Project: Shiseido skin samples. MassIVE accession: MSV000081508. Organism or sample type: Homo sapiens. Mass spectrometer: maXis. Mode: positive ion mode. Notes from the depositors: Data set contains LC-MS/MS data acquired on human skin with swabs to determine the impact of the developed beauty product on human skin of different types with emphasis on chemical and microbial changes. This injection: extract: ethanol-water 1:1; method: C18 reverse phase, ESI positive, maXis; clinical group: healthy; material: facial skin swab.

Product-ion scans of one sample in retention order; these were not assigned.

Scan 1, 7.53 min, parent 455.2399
142.9370 / 43 | 145.0840 / 27 | 149.1326 / 22 | 275.0600 / 28 | 281.2599 / 24 | 452.7551 / 23 | 453.2470 / 26 | 453.3351 / 33 | 453.7340 / 23 | 455.2378 / 100

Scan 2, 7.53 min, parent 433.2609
80.9478 / 12 | 231.0881 / 12 | 278.9251 / 14 | 301.0441 / 13 | 353.3024 / 100 | 354.2965 / 25 | 369.1628 / 11 | 409.7240 / 13 | 431.1867 / 14 | 433.2611 / 17

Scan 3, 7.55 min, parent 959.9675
175.1292 / 97 | 404.8204 / 90 | 419.0286 / 70 | 439.2761 / 78 | 451.3511 / 92 | 616.4954 / 100 | 663.5911 / 61 | 906.7383 / 66 | 946.5513 / 70 | 957.9951 / 96

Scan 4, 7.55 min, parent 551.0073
99.9838 / 38 | 175.1283 / 34 | 318.9590 / 46 | 350.9901 / 44 | 471.3657 / 100 | 526.9888 / 36 | 528.0042 / 45 | 528.2596 / 35 | 536.9997 / 72 | 549.3726 / 36

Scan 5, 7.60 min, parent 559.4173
109.1016 / 5 | 175.1294 / 5 | 243.1861 / 4 | 299.0566 / 4 | 337.1018 / 4 | 386.8658 / 5 | 487.3702 / 13 | 529.3735 / 14 | 557.3842 / 5 | 559.4236 / 100

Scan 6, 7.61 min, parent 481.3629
151.1051 / 7 | 155.0386 / 8 | 157.0004 / 8 | 203.9300 / 6 | 222.9054 / 6 | 344.8696 / 11 | 461.3687 / 6 | 463.3344 / 6 | 479.3122 / 16 | 481.3630 / 100

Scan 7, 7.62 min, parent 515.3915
177.9923 / 8 | 371.2499 / 9 | 443.3427 / 6 | 455.3139 / 8 | 481.3341 / 6 | 485.3584 / 7 | 497.5237 / 6 | 498.5002 / 6 | 513.3641 / 20 | 515.3934 / 100

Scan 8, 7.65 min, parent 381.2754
158.9643 / 51 | 191.1720 / 53 | 274.1706 / 50 | 332.8169 / 86 | 357.1578 / 70 | 362.0688 / 38 | 378.9084 / 36 | 379.2498 / 100 | 379.2845 / 53

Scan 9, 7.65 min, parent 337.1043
335.1990 / 27 | 337.1054 / 100

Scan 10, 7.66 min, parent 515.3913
173.0936 / 2 | 201.1284 / 2 | 213.1194 / 2 | 246.1396 / 3 | 381.2695 / 4 | 455.3275 / 3 | 481.3925 / 3 | 484.1651 / 2 | 485.3521 / 10 | 515.3932 / 100

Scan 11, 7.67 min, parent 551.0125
83.0897 / 34 | 175.0945 / 31 | 191.1056 / 36 | 471.3627 / 100 | 477.2931 / 33 | 497.9884 / 41 | 514.3940 / 33 | 526.9883 / 50 | 536.9883 / 41 | 539.5072 / 45

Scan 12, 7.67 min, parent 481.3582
175.1119 / 100 | 231.0852 / 55 | 335.2200 / 79 | 338.8559 / 69 | 372.1795 / 70 | 381.1609 / 64 | 397.3108 / 62 | 410.7788 / 80 | 448.4011 / 66 | 464.7995 / 46

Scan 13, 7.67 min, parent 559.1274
97.1005 / 90 | 194.1706 / 80 | 215.0308 / 72 | 305.2433 / 100 | 355.2983 / 66 | 427.2970 / 80 | 466.2955 / 89 | 546.3839 / 63 | 551.3795 / 80 | 557.3060 / 75

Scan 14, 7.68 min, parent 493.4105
96.0876 / 95 | 140.9861 / 78 | 184.8877 / 67 | 191.1106 / 88 | 355.2606 / 74 | 408.0757 / 86 | 420.8238 / 73 | 445.3112 / 100 | 475.3385 / 76 | 491.3669 / 80

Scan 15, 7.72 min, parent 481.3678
137.0957 / 12 | 159.1132 / 11 | 215.0807 / 11 | 381.3012 / 12 | 383.2203 / 13 | 398.3207 / 11 | 402.3442 / 11 | 425.2559 / 13 | 479.3199 / 28 | 481.3632 / 100

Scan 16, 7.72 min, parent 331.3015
147.0831 / 41 | 148.0889 / 37 | 155.1817 / 33 | 165.0972 / 27 | 218.9421 / 29 | 275.2425 / 38 | 295.2729 / 22 | 313.2865 / 26 | 314.2867 / 32 | 331.2979 / 100

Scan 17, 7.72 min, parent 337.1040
139.1104 / 17 | 151.0974 / 12 | 178.0123 / 14 | 212.2084 / 12 | 319.2538 / 5 | 335.2501 / 14 | 337.1059 / 100

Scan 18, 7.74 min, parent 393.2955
99.0415 / 4 | 101.0634 / 18 | 174.9917 / 18 | 213.1604 / 13 | 227.2010 / 11 | 257.1033 / 10 | 268.0819 / 11 | 350.1293 / 11 | 393.3013 / 100

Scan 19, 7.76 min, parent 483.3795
91.0374 / 5 | 391.2088 / 4 | 397.3176 / 4 | 419.2340 / 4 | 421.8217 / 5 | 457.3333 / 6 | 465.3975 / 4 | 481.2934 / 3 | 481.3571 / 41 | 483.3758 / 100

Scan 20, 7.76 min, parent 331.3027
99.0791 / 25 | 113.0791 / 18 | 150.1015 / 23 | 274.2288 / 10 | 313.2846 / 23 | 315.8637 / 9 | 331.3002 / 100

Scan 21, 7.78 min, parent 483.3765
125.0935 / 7 | 126.0967 / 4 | 195.1239 / 6 | 225.1007 / 3 | 226.1237 / 6 | 434.0366 / 6 | 481.3602 / 64 | 483.3781 / 100

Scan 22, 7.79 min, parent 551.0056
115.9650 / 50 | 139.1090 / 49 | 167.0783 / 66 | 281.0618 / 41 | 293.2213 / 45 | 431.2551 / 76 | 435.2052 / 50 | 528.0034 / 72 | 536.9854 / 100 | 537.5085 / 42

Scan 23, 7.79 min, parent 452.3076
90.0634 / 66 | 133.0215 / 46 | 163.0099 / 74 | 183.0462 / 42 | 248.1345 / 32 | 277.2201 / 50 | 303.1096 / 50 | 303.1475 / 65 | 377.2198 / 38 | 452.3078 / 100

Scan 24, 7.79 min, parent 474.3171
99.0774 / 19 | 113.1016 / 24 | 126.1020 / 20 | 180.0729 / 19 | 217.1494 / 25 | 225.1079 / 25 | 233.0776 / 27 | 375.3358 / 31 | 397.3331 / 100 | 455.3676 / 35

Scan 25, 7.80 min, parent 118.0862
118.0884 / 100 | 118.1784 / 3

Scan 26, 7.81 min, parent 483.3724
182.1505 / 8 | 189.1260 / 19 | 251.0854 / 15 | 287.2330 / 14 | 420.2895 / 13 | 463.3083 / 10 | 467.3555 / 12 | 481.0378 / 9 | 481.3639 / 100 | 483.3743 / 89

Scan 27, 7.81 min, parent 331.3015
117.0725 / 16 | 131.0875 / 13 | 167.1003 / 22 | 218.8722 / 16 | 285.8241 / 12 | 313.3011 / 11 | 329.2924 / 15 | 331.3005 / 100

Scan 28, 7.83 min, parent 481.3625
155.1231 / 12 | 183.0986 / 9 | 223.1300 / 16 | 233.1521 / 8 | 282.9776 / 8 | 399.3287 / 13 | 436.3573 / 10 | 454.0301 / 16 | 479.3296 / 12 | 481.3609 / 100

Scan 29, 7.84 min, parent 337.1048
177.1659 / 16 | 189.1115 / 5 | 296.1107 / 12 | 313.8891 / 18 | 337.1075 / 100

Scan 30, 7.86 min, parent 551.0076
113.1417 / 27 | 178.9448 / 26 | 190.9045 / 26 | 199.0975 / 29 | 527.9744 / 26 | 537.9886 / 53 | 540.1193 / 35 | 548.3596 / 31 | 548.5042 / 30 | 549.3784 / 100

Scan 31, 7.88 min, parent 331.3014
117.0719 / 9 | 131.0897 / 11 | 149.0599 / 11 | 176.0187 / 14 | 253.0681 / 11 | 281.1460 / 10 | 308.9197 / 9 | 311.3091 / 10 | 329.1837 / 10 | 331.3031 / 100

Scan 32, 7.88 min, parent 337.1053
101.0646 / 14 | 134.1061 / 10 | 142.9348 / 9 | 242.8414 / 14 | 324.2497 / 4 | 337.1074 / 100

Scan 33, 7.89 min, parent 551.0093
126.1007 / 36 | 294.7995 / 28 | 354.8188 / 28 | 495.4974 / 32 | 526.5186 / 32 | 536.9890 / 74 | 537.5047 / 52 | 537.9970 / 71 | 540.6342 / 29 | 549.3763 / 100

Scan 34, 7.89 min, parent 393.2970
151.0939 / 30 | 167.0360 / 16 | 179.0900 / 27 | 205.1269 / 30 | 341.1653 / 15 | 351.7706 / 20 | 364.2857 / 21 | 365.3006 / 27 | 372.2073 / 23 | 393.2978 / 100

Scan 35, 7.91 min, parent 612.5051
129.0932 / 22 | 284.1565 / 21 | 327.1918 / 24 | 514.2843 / 22 | 530.3318 / 21 | 562.8486 / 23 | 569.3284 / 21 | 579.3513 / 22 | 596.4733 / 38 | 612.4968 / 100

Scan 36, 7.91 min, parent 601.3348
174.1166 / 6 | 204.1108 / 4 | 205.1579 / 4 | 219.1339 / 6 | 240.9250 / 4 | 423.3446 / 7 | 424.3757 / 4 | 481.3861 / 42 | 482.3916 / 20 | 601.3353 / 100

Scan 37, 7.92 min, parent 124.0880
123.0900 / 21 | 124.0374 / 11 | 124.0872 / 100

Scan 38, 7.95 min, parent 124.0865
123.0902 / 18 | 124.0382 / 23 | 124.0869 / 100 | 124.1232 / 8 | 124.1600 / 2

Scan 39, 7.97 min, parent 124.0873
107.0621 / 6 | 124.0867 / 100

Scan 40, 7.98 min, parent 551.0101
117.9599 / 38 | 138.1355 / 23 | 174.9596 / 26 | 309.9085 / 26 | 527.9788 / 23 | 528.9922 / 40 | 536.9979 / 38 | 537.4963 / 22 | 549.3786 / 100 | 549.4336 / 31

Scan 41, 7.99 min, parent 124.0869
124.0365 / 13 | 124.0867 / 100

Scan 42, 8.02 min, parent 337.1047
125.0217 / 18 | 131.0706 / 12 | 153.1205 / 21 | 337.1035 / 100

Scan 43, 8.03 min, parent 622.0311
137.0984 / 10 | 233.0071 / 9 | 272.9452 / 11 | 414.0013 / 9 | 540.0129 / 8 | 544.4263 / 9 | 601.3819 / 9 | 618.4940 / 8 | 618.9319 / 9 | 622.0289 / 100

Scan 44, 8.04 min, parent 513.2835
217.1933 / 12 | 240.2436 / 9 | 255.2142 / 11 | 291.2176 / 8 | 326.9597 / 9 | 393.3443 / 15 | 394.3363 / 13 | 495.4052 / 9 | 511.4067 / 8 | 513.2827 / 100

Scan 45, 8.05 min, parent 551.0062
137.9759 / 27 | 275.0161 / 22 | 444.8134 / 24 | 513.9570 / 22 | 527.9957 / 33 | 528.9849 / 100 | 536.9975 / 29 | 537.4957 / 28 | 539.4931 / 25 | 549.3778 / 27

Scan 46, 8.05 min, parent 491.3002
110.1041 / 8 | 217.1941 / 8 | 235.1312 / 10 | 289.1723 / 8 | 329.2384 / 10 | 365.2696 / 8 | 411.3429 / 100 | 412.3450 / 44 | 441.3877 / 8 | 475.4002 / 9

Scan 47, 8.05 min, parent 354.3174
117.0676 / 19 | 131.0930 / 19 | 169.0174 / 27 | 175.1349 / 18 | 238.1652 / 20 | 316.2099 / 18 | 331.3031 / 100 | 332.3001 / 18 | 350.3324 / 17 | 352.8000 / 19

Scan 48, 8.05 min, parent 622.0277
276.1475 / 13 | 289.9435 / 11 | 298.8795 / 10 | 530.6235 / 10 | 540.0090 / 12 | 543.4249 / 32 | 544.4318 / 12 | 619.4452 / 17 | 620.4466 / 13 | 622.0333 / 100

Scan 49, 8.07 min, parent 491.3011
80.9471 / 6 | 319.2265 / 7 | 355.6563 / 6 | 393.3433 / 10 | 394.3360 / 8 | 411.3435 / 100 | 412.3535 / 18 | 455.3689 / 8 | 485.3131 / 6 | 491.2978 / 10

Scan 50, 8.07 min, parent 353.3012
234.8192 / 7 | 279.1904 / 13 | 310.8593 / 12 | 313.3035 / 12 | 316.1154 / 9 | 331.3053 / 33 | 336.2979 / 9 | 351.2451 / 10 | 351.2841 / 20 | 353.3006 / 100

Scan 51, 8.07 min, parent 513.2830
95.0869 / 11 | 109.0641 / 6 | 123.0404 / 8 | 142.9375 / 14 | 393.3311 / 10 | 394.3430 / 13 | 473.1246 / 5 | 511.3805 / 16 | 511.4540 / 6 | 513.2825 / 100

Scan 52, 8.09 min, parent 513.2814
284.8119 / 6 | 300.3108 / 4 | 321.8008 / 4 | 351.2779 / 4 | 365.1326 / 5 | 393.3330 / 10 | 463.3135 / 4 | 511.3916 / 11 | 511.4872 / 5 | 513.2852 / 100

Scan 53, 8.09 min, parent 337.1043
133.0994 / 11 | 135.9741 / 14 | 204.9704 / 10 | 259.8563 / 8 | 271.8682 / 7 | 304.3082 / 6 | 331.1978 / 5 | 333.8991 / 10 | 337.1048 / 100

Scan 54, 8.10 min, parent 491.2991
156.1830 / 5 | 179.1186 / 5 | 391.3766 / 7 | 394.9134 / 6 | 411.3462 / 100 | 412.3451 / 28 | 413.3514 / 6 | 452.3023 / 8 | 487.3003 / 6 | 491.3011 / 13

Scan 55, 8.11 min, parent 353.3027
123.0411 / 5 | 131.0916 / 6 | 158.0210 / 4 | 201.0189 / 8 | 203.0658 / 7 | 257.0730 / 6 | 295.2110 / 5 | 331.3086 / 11 | 353.3014 / 100

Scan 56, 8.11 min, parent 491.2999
184.8973 / 6 | 381.2400 / 4 | 389.3006 / 4 | 393.3232 / 8 | 397.3209 / 5 | 411.3442 / 100 | 412.3455 / 23 | 430.8029 / 4 | 489.3636 / 12 | 491.2964 / 8

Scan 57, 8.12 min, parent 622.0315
87.0439 / 13 | 174.0096 / 16 | 245.9460 / 16 | 313.2691 / 14 | 415.9734 / 14 | 478.0019 / 17 | 493.4895 / 17 | 543.4169 / 37 | 594.9599 / 18 | 622.0315 / 100

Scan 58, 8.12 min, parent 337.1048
177.0870 / 12 | 217.1297 / 11 | 243.0488 / 5 | 299.2778 / 11 | 317.0090 / 12 | 337.1021 / 100

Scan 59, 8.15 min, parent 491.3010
81.0676 / 21 | 194.8425 / 23 | 195.1002 / 14 | 247.0051 / 20 | 323.1927 / 13 | 393.3369 / 19 | 411.3486 / 100 | 412.3438 / 48 | 413.3582 / 17 | 489.3063 / 22

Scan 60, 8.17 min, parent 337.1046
128.9625 / 23 | 219.0873 / 20 | 242.8405 / 23 | 291.1536 / 17 | 295.1682 / 22 | 300.7591 / 12 | 308.8850 / 15 | 335.2205 / 8 | 337.1020 / 100

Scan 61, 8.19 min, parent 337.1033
140.0643 / 13 | 229.1015 / 11 | 231.0839 / 13 | 263.1651 / 14 | 279.0503 / 14 | 290.8290 / 9 | 303.2611 / 16 | 321.3203 / 11 | 335.3010 / 10 | 337.1040 / 100

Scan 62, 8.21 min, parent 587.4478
87.0461 / 12 | 202.9006 / 15 | 221.1288 / 14 | 234.0858 / 10 | 263.9636 / 11 | 399.3133 / 11 | 558.3948 / 11 | 584.4985 / 11 | 585.3871 / 11 | 587.4510 / 100

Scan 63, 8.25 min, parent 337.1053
256.8354 / 10 | 334.9877 / 11 | 335.2144 / 20 | 337.1092 / 100

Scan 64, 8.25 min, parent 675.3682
175.1318 / 12 | 233.1730 / 7 | 249.1408 / 5 | 313.1853 / 5 | 447.2989 / 6 | 533.3764 / 5 | 555.4217 / 13 | 653.4261 / 5 | 673.4786 / 8 | 675.3707 / 100

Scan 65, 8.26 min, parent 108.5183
108.5158 / 100

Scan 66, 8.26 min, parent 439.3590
80.9492 / 9 | 82.9428 / 6 | 193.1556 / 11 | 287.2405 / 8 | 325.7916 / 8 | 395.3284 / 7 | 413.2216 / 7 | 419.8063 / 8 | 437.2361 / 6 | 439.3544 / 100

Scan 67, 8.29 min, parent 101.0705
100.0716 / 14 | 101.0703 / 100

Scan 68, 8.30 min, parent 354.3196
147.0925 / 22 | 186.0540 / 19 | 221.1189 / 27 | 240.9119 / 15 | 242.8465 / 16 | 313.2904 / 22 | 331.3043 / 61 | 332.3017 / 22 | 349.3125 / 14 | 354.3194 / 100

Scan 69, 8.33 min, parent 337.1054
107.0702 / 14 | 254.8613 / 11 | 337.1040 / 100

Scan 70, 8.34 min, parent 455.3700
185.8874 / 10 | 219.8091 / 8 | 295.2730 / 3 | 301.1367 / 21 | 339.2559 / 12 | 413.2652 / 100 | 414.2705 / 20 | 429.9183 / 10 | 453.3779 / 9 | 455.3697 / 10

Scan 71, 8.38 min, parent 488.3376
159.1157 / 23 | 192.0878 / 28 | 329.2058 / 23 | 361.1910 / 100 | 362.1916 / 29 | 417.2585 / 63 | 452.3822 / 14 | 453.7881 / 28 | 473.3455 / 20 | 473.7822 / 37

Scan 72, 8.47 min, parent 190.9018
172.0829 / 100

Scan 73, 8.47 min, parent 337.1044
223.0508 / 11 | 225.2155 / 9 | 236.8441 / 11 | 268.2690 / 9 | 319.3003 / 11 | 337.1051 / 100

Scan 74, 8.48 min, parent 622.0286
97.1052 / 13 | 133.0837 / 10 | 254.9230 / 11 | 455.3457 / 10 | 510.2944 / 14 | 540.0054 / 10 | 598.0487 / 12 | 619.9710 / 11 | 620.4394 / 11 | 622.0299 / 100

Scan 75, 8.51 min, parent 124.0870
93.1020 / 1 | 124.0872 / 100

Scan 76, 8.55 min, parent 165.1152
120.0835 / 90 | 124.0842 / 100

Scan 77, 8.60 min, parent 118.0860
118.0876 / 100

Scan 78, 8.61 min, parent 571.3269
142.9397 / 18 | 163.0985 / 13 | 167.0682 / 9 | 177.0932 / 10 | 208.9115 / 11 | 233.1697 / 10 | 264.9856 / 11 | 336.3768 / 10 | 451.3725 / 46 | 571.3265 / 100

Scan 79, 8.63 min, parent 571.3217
128.0784 / 6 | 142.9399 / 6 | 175.0303 / 6 | 319.9377 / 6 | 342.7725 / 8 | 393.3444 / 6 | 451.3771 / 27 | 452.3824 / 8 | 568.5842 / 6 | 571.3270 / 100

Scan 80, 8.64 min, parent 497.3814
133.0832 / 26 | 228.1184 / 24 | 302.8366 / 32 | 320.9628 / 22 | 361.8476 / 22 | 397.2851 / 30 | 398.2898 / 26 | 422.3094 / 23 | 465.3600 / 39 | 497.3776 / 100

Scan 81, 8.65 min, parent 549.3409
123.1220 / 4 | 282.2760 / 3 | 469.3865 / 100 | 470.3846 / 29 | 471.3942 / 12 | 505.7887 / 3 | 509.9689 / 3 | 537.0003 / 14 | 538.0323 / 3 | 549.3383 / 5

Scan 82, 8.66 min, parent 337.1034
200.9720 / 12 | 265.8277 / 14 | 337.1033 / 100

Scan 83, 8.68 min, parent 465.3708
115.1106 / 100 | 115.9612 / 87 | 210.1574 / 76 | 282.9348 / 54 | 283.0314 / 98 | 301.7182 / 44 | 415.2928 / 71 | 431.2051 / 58 | 439.9537 / 22

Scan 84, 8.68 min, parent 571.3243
81.0333 / 7 | 107.0388 / 6 | 142.9421 / 8 | 281.2632 / 7 | 317.1734 / 8 | 328.3461 / 6 | 451.3727 / 29 | 452.3744 / 8 | 569.4160 / 11 | 571.3253 / 100

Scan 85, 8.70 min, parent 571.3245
258.1455 / 6 | 259.1622 / 8 | 285.8089 / 8 | 393.3332 / 14 | 406.7228 / 7 | 451.3718 / 35 | 452.3821 / 8 | 527.9955 / 6 | 538.0027 / 6 | 571.3241 / 100

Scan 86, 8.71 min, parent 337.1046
109.1032 / 14 | 205.1951 / 14 | 223.1688 / 14 | 225.2186 / 6 | 268.2618 / 12 | 275.9319 / 12 | 337.1045 / 100

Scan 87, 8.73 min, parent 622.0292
117.0916 / 11 | 349.9601 / 13 | 393.9625 / 15 | 538.4658 / 13 | 539.4310 / 10 | 543.4224 / 44 | 544.4260 / 20 | 544.4837 / 13 | 619.0150 / 13 | 622.0342 / 100

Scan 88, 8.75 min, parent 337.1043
133.0833 / 8 | 145.0151 / 3 | 219.9410 / 3 | 226.0432 / 8 | 247.0480 / 7 | 264.8262 / 8 | 275.1615 / 11 | 335.1167 / 3 | 335.2518 / 9 | 337.1047 / 100

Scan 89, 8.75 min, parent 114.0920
114.0644 / 29 | 114.0908 / 100 | 114.1116 / 31 | 114.1492 / 5

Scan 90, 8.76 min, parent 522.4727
141.1674 / 14 | 190.8999 / 29 | 190.9738 / 14 | 201.0844 / 15 | 235.1276 / 15 | 255.2649 / 22 | 313.3112 / 30 | 323.2390 / 30 | 505.4467 / 100 | 519.3891 / 21

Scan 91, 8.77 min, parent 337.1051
184.8892 / 13 | 315.8641 / 3 | 337.1068 / 100

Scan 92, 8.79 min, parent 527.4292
99.1148 / 5 | 107.0872 / 6 | 184.8907 / 6 | 187.1230 / 6 | 190.8989 / 15 | 191.9021 / 5 | 296.2960 / 5 | 355.2869 / 5 | 525.4084 / 6 | 527.4281 / 100

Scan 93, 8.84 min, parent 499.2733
90.9750 / 6 | 168.1824 / 7 | 231.1142 / 6 | 235.1146 / 5 | 284.8082 / 10 | 285.8090 / 6 | 344.1790 / 5 | 462.6948 / 6 | 497.3657 / 4 | 499.2742 / 100

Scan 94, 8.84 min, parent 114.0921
114.0713 / 24 | 114.0931 / 100

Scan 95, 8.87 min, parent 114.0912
113.0689 / 12 | 114.0916 / 100

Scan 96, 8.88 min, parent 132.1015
86.0951 / 28 | 111.0211 / 19 | 132.1038 / 100

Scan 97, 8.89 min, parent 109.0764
93.0702 / 21 | 109.0783 / 100

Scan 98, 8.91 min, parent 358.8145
101.0977 / 41 | 162.9108 / 38 | 190.9011 / 100 | 193.1590 / 39 | 246.1486 / 22 | 287.9173 / 9 | 300.1049 / 42 | 340.3614 / 25 | 357.2246 / 46 | 357.2702 / 25

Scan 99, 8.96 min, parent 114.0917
99.0042 / 16 | 114.0921 / 100

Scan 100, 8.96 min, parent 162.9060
162.1029 / 30 | 162.1293 / 19 | 162.9145 / 19 | 163.0976 / 100 | 163.1235 / 51

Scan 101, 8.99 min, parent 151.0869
118.9651 / 17 | 151.0872 / 100

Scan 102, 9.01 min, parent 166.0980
84.0424 / 16 | 97.0831 / 7 | 124.0857 / 25 | 125.0789 / 16 | 126.0661 / 12 | 166.1002 / 100

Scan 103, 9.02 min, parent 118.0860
108.5188 / 21 | 118.0878 / 100

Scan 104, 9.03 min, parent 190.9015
149.0751 / 92 | 164.1234 / 89 | 189.1212 / 100 | 190.8989 / 67

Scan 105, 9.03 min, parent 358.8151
184.8862 / 39 | 190.9008 / 100 | 208.9090 / 48 | 253.1839 / 32 | 254.8146 / 52 | 313.2019 / 36 | 320.2536 / 27 | 323.2195 / 9 | 339.2281 / 28

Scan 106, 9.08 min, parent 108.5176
108.0818 / 100

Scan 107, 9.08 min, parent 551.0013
117.9565 / 100 | 216.0267 / 51 | 296.2444 / 47 | 378.8606 / 55 | 507.2628 / 61 | 527.9880 / 100 | 528.9800 / 98 | 529.9834 / 85 | 545.9661 / 72 | 549.4109 / 48

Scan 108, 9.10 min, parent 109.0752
108.0520 / 18 | 109.0786 / 100

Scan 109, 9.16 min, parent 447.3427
107.9776 / 40 | 149.0256 / 33 | 167.0346 / 34 | 203.1312 / 71 | 246.9910 / 53 | 284.8144 / 34 | 308.1991 / 42 | 321.2145 / 38 | 445.2761 / 53 | 447.3401 / 100

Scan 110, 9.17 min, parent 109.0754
100.6172 / 4 | 109.0775 / 100

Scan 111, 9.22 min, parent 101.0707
87.1271 / 2 | 98.0056 / 15 | 101.0699 / 100

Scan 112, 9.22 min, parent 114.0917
113.1147 / 2 | 114.0674 / 14 | 114.0914 / 100 | 114.1172 / 13

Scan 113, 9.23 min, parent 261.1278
216.8904 / 89 | 225.1519 / 100 | 227.0701 / 65 | 258.9448 / 74

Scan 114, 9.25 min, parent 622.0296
233.1823 / 19 | 248.9863 / 20 | 338.2746 / 16 | 393.9737 / 15 | 396.3508 / 19 | 400.2568 / 20 | 413.9746 / 20 | 540.0104 / 21 | 585.9877 / 17 | 622.0272 / 100

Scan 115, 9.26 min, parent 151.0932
112.0191 / 11 | 133.9830 / 13 | 151.0895 / 100

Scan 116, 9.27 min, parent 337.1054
114.0877 / 6 | 117.0998 / 12 | 179.0864 / 8 | 272.0908 / 7 | 319.0062 / 6 | 319.2893 / 8 | 337.1069 / 100

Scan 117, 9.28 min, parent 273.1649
106.0866 / 25 | 113.0581 / 20 | 173.0783 / 12 | 195.1412 / 18 | 247.1283 / 33 | 248.9948 / 15 | 254.9853 / 13 | 273.1654 / 100

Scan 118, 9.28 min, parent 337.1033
82.9499 / 59 | 123.1165 / 85 | 167.9180 / 45 | 173.0739 / 32 | 183.1034 / 55 | 313.9902 / 74 | 319.2806 / 100 | 333.9765 / 19 | 335.1811 / 21 | 335.2299 / 58
